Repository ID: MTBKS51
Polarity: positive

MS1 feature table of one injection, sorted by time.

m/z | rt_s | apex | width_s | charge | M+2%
143.967 | 15 | 3.8e1 | 11 | - | -
130.970 | 15 | 7.6e1 | 9 | - | -
186.963 | 19 | 4.7e1 | 15 | - | -
158.008 | 19 | 7.1e1 | 33 | - | -
145.936 | 19 | 4.4e1 | 11 | - | -
143.965 | 27 | 5.5e1 | 20 | - | -
135.953 | 28 | 3.9e1 | 5 | - | -
128.955 | 28 | 6.1e1 | 15 | - | -
186.960 | 30 | 4.2e1 | 3 | - | -
117.940 | 36 | 4.4e1 | 30 | - | -
135.950 | 36 | 3.7e1 | 20 | - | -
186.961 | 36 | 4.5e1 | 8 | - | -
130.972 | 37 | 8.8e1 | 22 | - | -
112.115 | 41 | 7.1e1 | 4 | - | -
129.144 | 42 | 6.7e1 | 5 | - | -
214.921 | 43 | 9.6e1 | 4 | - | -
400.919 | 43 | 5.8e1 | 4 | - | -
255.943 | 43 | 4.1e1 | 3 | - | -
151.041 | 43 | 1.9e2 | 4 | - | -
224.997 | 43 | 1.8e2 | 4 | - | -
640.883 | 43 | 1.8e2 | 3 | 1 | 57
114.992 | 43 | 1.8e2 | 4 | - | -
382.932 | 43 | 1.6e2 | 3 | - | -
639.883 | 43 | 1.5e2 | 3 | - | -
202.978 | 43 | 1.4e2 | 4 | - | -
125.992 | 43 | 1.4e2 | 4 | - | -
384.931 | 43 | 1.3e2 | 3 | - | -
426.901 | 43 | 1.2e2 | 3 | 1 | -
312.924 | 43 | 1.2e2 | 4 | - | -
184.968 | 43 | 1.1e2 | 4 | 1 | -
410.927 | 43 | 1.0e2 | 4 | - | -
183.968 | 43 | 9.5e1 | 3 | - | -
123.046 | 43 | 9.4e1 | 5 | - | -
654.859 | 43 | 8.6e1 | 3 | - | -
100.028 | 43 | 7.9e1 | 4 | - | -
656.853 | 43 | 7.9e1 | 3 | - | -
412.926 | 43 | 7.7e1 | 3 | - | -
105.008 | 43 | 7.4e1 | 4 | 1 | 18
263.941 | 43 | 7.3e1 | 2 | - | -
643.873 | 43 | 7.2e1 | 2 | - | -
110.270 | 43 | 6.7e1 | 3 | - | -
442.877 | 43 | 6.5e1 | 3 | - | -
216.954 | 43 | 6.5e1 | 3 | - | -
524.903 | 43 | 6.3e1 | 3 | - | -
149.960 | 43 | 6.3e1 | 4 | - | -
269.955 | 43 | 6.1e1 | 4 | - | -
386.924 | 43 | 6.0e1 | 4 | - | -
655.862 | 43 | 5.9e1 | 3 | - | -
556.858 | 43 | 5.9e1 | 3 | - | -
542.881 | 43 | 5.8e1 | 3 | - | -
314.933 | 43 | 5.4e1 | 3 | - | -
525.907 | 43 | 5.2e1 | 3 | - | -
152.042 | 43 | 4.3e1 | 4 | - | -
527.899 | 43 | 4.0e1 | 3 | - | -
672.837 | 43 | 3.9e1 | 4 | - | -
496.905 | 43 | 3.6e1 | 3 | - | -
201.980 | 44 | 1.3e2 | 4 | - | -
270.950 | 44 | 7.2e1 | 4 | - | -
411.926 | 44 | 6.7e1 | 3 | - | -
540.880 | 44 | 6.5e1 | 3 | - | -
133.004 | 44 | 6.2e1 | 3 | - | -
222.914 | 44 | 5.9e1 | 4 | - | -
298.949 | 44 | 3.8e1 | 3 | - | -
151.958 | 44 | 3.8e1 | 4 | - | -
130.020 | 44 | 4.1e1 | 4 | - | -
115.996 | 44 | 3.9e1 | 4 | - | -
294.849 | 47 | 1.1e2 | 3 | - | -
124.928 | 47 | 1.8e2 | 3 | - | -
636.651 | 47 | 1.8e2 | 2 | - | -
374.814 | 47 | 1.2e2 | 3 | - | -
868.552 | 47 | 1.1e2 | 3 | - | -
538.673 | 48 | 1.8e2 | 2 | - | -
792.553 | 48 | 1.7e2 | 2 | - | -
222.037 | 49 | 1.2e2 | 2 | - | -
348.786 | 50 | 1.3e2 | 5 | - | -
139.920 | 50 | 1.2e2 | 2 | - | -
130.334 | 50 | 9.3e1 | 2 | - | -
184.080 | 50 | 9.3e1 | 3 | - | -
105.116 | 51 | 1.1e2 | 4 | - | -
104.360 | 51 | 1.1e2 | 2 | - | -
320.967 | 51 | 9.9e1 | 3 | - | -
293.151 | 51 | 6.8e1 | 2 | - | -
605.019 | 51 | 5.8e1 | 4 | - | -
104.406 | 51 | 5.8e1 | 2 | - | -
102.058 | 51 | 1.1e2 | 4 | - | -
301.047 | 53 | 5.1e1 | 4 | - | -
455.116 | 54 | 7.3e1 | 3 | - | -
213.076 | 54 | 5.5e1 | 3 | - | -
293.070 | 55 | 4.2e1 | 4 | - | -
859.108 | 55 | 1.5e2 | 3 | - | -
276.127 | 55 | 5.1e1 | 2 | - | -
264.080 | 55 | 4.8e1 | 5 | - | -
261.043 | 56 | 1.9e2 | 2 | - | -
1101.155 | 56 | 1.8e2 | 2 | - | -
127.044 | 56 | 1.7e2 | 2 | - | -
344.090 | 56 | 1.5e2 | 2 | - | -
482.107 | 56 | 1.5e2 | 3 | - | -
837.120 | 56 | 1.4e2 | 3 | - | -
836.098 | 56 | 1.4e2 | 2 | - | -
475.179 | 56 | 1.3e2 | 3 | - | -
504.172 | 56 | 1.2e2 | 2 | - | -
145.054 | 56 | 1.1e2 | 4 | - | -
263.095 | 56 | 9.4e1 | 5 | - | -
174.046 | 56 | 7.5e1 | 4 | - | -
683.141 | 56 | 7.5e1 | 2 | - | -
163.065 | 56 | 7.4e1 | 4 | - | -
247.065 | 56 | 6.3e1 | 4 | - | -
544.130 | 56 | 5.8e1 | 2 | - | -
157.021 | 56 | 4.0e1 | 3 | - | -
856.078 | 56 | 1.7e2 | 3 | - | -
612.161 | 56 | 1.7e2 | 3 | - | -
448.169 | 56 | 1.5e2 | 3 | - | -
182.036 | 56 | 1.4e2 | 3 | - | -
177.046 | 56 | 1.3e2 | 3 | - | -
198.049 | 56 | 1.3e2 | 2 | - | -
570.117 | 56 | 1.3e2 | 2 | - | -
238.045 | 56 | 1.2e2 | 3 | - | -
913.059 | 56 | 1.2e2 | 2 | - | -
613.162 | 56 | 1.1e2 | 3 | - | -
141.025 | 56 | 1.1e2 | 3 | - | -
129.026 | 56 | 6.6e1 | 4 | - | -
804.125 | 56 | 6.3e1 | 2 | - | -
337.095 | 56 | 5.3e1 | 4 | - | -
189.046 | 56 | 4.2e1 | 4 | - | -
436.142 | 56 | 3.8e1 | 4 | - | -
115.045 | 56 | 3.7e1 | 3 | - | -
495.016 | 57 | 1.1e2 | 9 | - | -
491.978 | 57 | 6.1e1 | 3 | - | -
499.958 | 57 | 5.6e1 | 4 | - | -
517.003 | 58 | 1.3e2 | 7 | - | -
277.035 | 59 | 6.5e1 | 5 | - | -
460.203 | 59 | 5.0e1 | 5 | - | -
174.895 | 59 | 5.0e1 | 5 | - | -
230.996 | 60 | 7.3e1 | 6 | - | -
193.932 | 64 | 4.3e1 | 4 | - | -
277.030 | 66 | 3.8e1 | 3 | - | -
230.992 | 67 | 6.0e1 | 4 | - | -
310.093 | 70 | 1.5e2 | 6 | - | -
310.096 | 70 | 1.2e2 | 8 | - | -
233.065 | 70 | 5.8e1 | 8 | - | -
179.055 | 71 | 1.2e2 | 12 | - | -
158.966 | 71 | 4.6e1 | 8 | - | -
340.085 | 72 | 6.3e1 | 9 | 1 | -
256.089 | 73 | 4.6e1 | 6 | - | -
177.045 | 73 | 9.6e1 | 7 | - | -
141.023 | 73 | 8.8e1 | 5 | - | -
141.963 | 74 | 1.5e2 | 107 | - | -
382.045 | 77 | 5.6e1 | 3 | - | -
118.946 | 77 | 4.2e1 | 19 | - | -
182.038 | 77 | 5.6e1 | 3 | - | -
175.122 | 78 | 5.2e1 | 6 | - | -
130.089 | 78 | 1.4e2 | 3 | - | -
295.062 | 78 | 4.4e1 | 3 | - | -
277.036 | 79 | 6.7e1 | 12 | - | -
147.082 | 79 | 4.2e1 | 10 | - | -
307.084 | 79 | 4.8e1 | 5 | - | -
113.968 | 81 | 8.9e1 | 15 | - | -
143.964 | 81 | 3.7e1 | 18 | - | -
128.955 | 82 | 5.0e1 | 24 | - | -
130.972 | 83 | 4.3e1 | 18 | - | -
133.036 | 85 | 8.1e1 | 6 | - | -
362.016 | 85 | 5.8e1 | 8 | - | -
155.979 | 85 | 3.6e1 | 3 | - | -
150.063 | 86 | 1.4e2 | 6 | 1 | -
669.083 | 86 | 4.7e1 | 6 | - | -
332.138 | 86 | 4.5e1 | 3 | - | -
181.051 | 86 | 3.8e1 | 7 | - | -
251.076 | 87 | 7.3e1 | 8 | - | -
361.006 | 87 | 5.2e1 | 6 | - | -
308.522 | 87 | 1.9e2 | 5 | - | -
233.064 | 87 | 1.8e2 | 7 | - | -
162.027 | 87 | 1.3e2 | 8 | - | -
308.599 | 87 | 1.1e2 | 5 | - | -
340.087 | 88 | 1.2e2 | 7 | - | -
311.105 | 88 | 6.6e1 | 5 | - | -
346.051 | 88 | 5.7e1 | 8 | - | -
290.085 | 88 | 4.2e1 | 8 | - | -
291.073 | 88 | 3.8e1 | 6 | - | -
1052.216 | 88 | 1.3e2 | 4 | 1 | -
664.115 | 89 | 1.7e2 | 6 | - | -
482.109 | 89 | 1.4e2 | 8 | 1 | 19
665.155 | 89 | 1.0e2 | 3 | - | -
783.088 | 89 | 5.4e1 | 5 | - | -
799.050 | 89 | 3.9e1 | 5 | - | -
542.075 | 89 | 4.4e1 | 5 | - | -
428.041 | 89 | 4.4e1 | 8 | - | -
798.043 | 90 | 4.2e1 | 5 | - | -
129.024 | 92 | 4.3e1 | 5 | - | -
307.085 | 92 | 4.2e1 | 13 | - | -
682.995 | 93 | 5.6e1 | 5 | - | -
304.159 | 93 | 3.7e1 | 5 | - | -
795.138 | 93 | 5.4e1 | 5 | - | -
396.058 | 94 | 1.5e2 | 7 | - | -
476.010 | 94 | 1.1e2 | 6 | - | -
928.010 | 94 | 9.6e1 | 5 | 1 | 46
146.068 | 94 | 8.3e1 | 6 | - | -
493.976 | 94 | 7.6e1 | 7 | 1 | 33
462.016 | 94 | 5.7e1 | 6 | - | -
899.050 | 94 | 4.8e1 | 6 | - | -
256.968 | 99 | 5.0e1 | 6 | - | -
